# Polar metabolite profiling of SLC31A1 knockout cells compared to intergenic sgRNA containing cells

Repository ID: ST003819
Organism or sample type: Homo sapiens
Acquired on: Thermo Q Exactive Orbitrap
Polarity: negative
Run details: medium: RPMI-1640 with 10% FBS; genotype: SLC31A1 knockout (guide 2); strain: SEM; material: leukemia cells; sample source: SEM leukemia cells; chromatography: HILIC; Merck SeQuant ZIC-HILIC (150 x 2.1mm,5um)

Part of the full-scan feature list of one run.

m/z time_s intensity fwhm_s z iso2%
881.063 127 2.6e5 7 1 -
224.039 127 2.6e5 7 - -
375.145 127 2.4e5 15 - -
289.932 127 2.3e5 8 - -
187.007 127 1.9e5 6 - -
156.004 127 1.9e5 7 - -
199.077 127 1.5e5 12 - -
349.991 127 1.4e5 8 - -
242.022 127 1.2e5 7 - -
185.118 127 1.2e5 16 - -
489.025 127 9.3e4 6 - -
413.064 129 5.2e5 8 1 10
335.041 129 3.8e5 7 - -
116.928 129 3.3e5 20 - -
517.988 129 2.8e5 13 1 -
736.062 129 2.7e5 6 1 -
184.017 129 2.1e5 7 - -
172.958 129 1.9e5 9 - -
321.001 129 1.7e5 8 - -
322.073 129 1.7e5 8 - -
213.023 129 1.6e5 5 - -
136.040 129 1.2e5 13 - -
369.074 129 1.2e5 10 - -
106.041 130 8.4e5 5 - -
132.057 130 8.4e5 5 - -
208.007 130 6.4e5 6 1 -
109.041 130 5.4e5 6 - -
148.052 130 4.4e5 5 - -
171.067 130 3.9e5 5 - -
145.052 130 3.8e5 7 - -
133.052 130 3.6e5 8 - -
163.062 130 3.2e5 8 - -
120.057 130 2.8e5 14 - -
178.009 130 2.6e5 6 - -
175.063 130 2.5e5 5 - -
331.192 130 2.4e5 21 1 -
366.063 130 2.0e5 12 - -
130.041 130 1.9e5 7 - -
147.068 130 1.9e5 13 - -
197.009 130 1.5e5 8 - -
